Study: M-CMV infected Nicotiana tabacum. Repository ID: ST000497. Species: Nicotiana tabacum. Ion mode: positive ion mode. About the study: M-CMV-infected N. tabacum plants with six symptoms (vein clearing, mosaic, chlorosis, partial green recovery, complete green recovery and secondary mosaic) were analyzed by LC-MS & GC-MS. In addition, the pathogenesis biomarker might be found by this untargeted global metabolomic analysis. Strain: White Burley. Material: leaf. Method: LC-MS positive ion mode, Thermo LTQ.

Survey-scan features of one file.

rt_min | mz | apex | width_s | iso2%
6.15 | 589.6 | 5.7e4 | 3 | -
6.15 | 683.5 | 5.4e4 | 2 | -
6.15 | 886.8 | 4.9e4 | 4 | -
6.15 | 930.8 | 2.4e4 | 1 | -
6.16 | 906.4 | 6.9e4 | 9 | -
6.16 | 909.9 | 5.4e4 | 9 | -
6.16 | 856.1 | 2.1e4 | 3 | -
6.16 | 687.7 | 2.0e4 | 8 | -
6.16 | 271.3 | 1.8e4 | 3 | -
6.16 | 980.3 | 3.8e4 | 9 | -
6.16 | 665.4 | 3.2e4 | 9 | -
6.16 | 862.8 | 3.0e4 | 5 | -
6.16 | 670.6 | 2.7e4 | 4 | -
6.16 | 192.3 | 2.5e4 | 2 | -
6.16 | 708.3 | 2.4e4 | 9 | -
6.16 | 721.8 | 1.7e4 | 5 | -
6.16 | 952.5 | 1.6e4 | 10 | -
6.17 | 982.2 | 4.1e4 | 4 | -
6.17 | 981.2 | 3.8e4 | 13 | -
6.17 | 933.4 | 1.8e4 | 2 | -
6.17 | 820.9 | 1.8e4 | 3 | -
6.17 | 987.8 | 1.7e4 | 4 | -
6.17 | 992.2 | 1.6e4 | 4 | -
6.17 | 917.5 | 1.6e4 | 4 | -
6.18 | 936.8 | 3.5e4 | 4 | -
6.18 | 814.7 | 2.6e4 | 6 | -
6.18 | 665.6 | 2.5e4 | 5 | -
6.18 | 948.4 | 2.4e4 | 5 | -
6.18 | 851.8 | 2.4e4 | 8 | -
6.18 | 668.4 | 2.0e4 | 5 | -
6.18 | 891.2 | 1.9e4 | 3 | -
6.18 | 196.4 | 1.8e4 | 5 | -
6.19 | 854.0 | 6.2e4 | 9 | -
6.19 | 841.7 | 3.3e4 | 7 | -
6.19 | 872.7 | 2.9e4 | 9 | -
6.19 | 822.7 | 2.3e4 | 9 | -
6.19 | 859.7 | 2.0e4 | 11 | -
6.19 | 805.7 | 1.8e4 | 5 | -
6.19 | 948.9 | 1.6e4 | 5 | -
6.19 | 847.7 | 1.6e4 | 9 | -
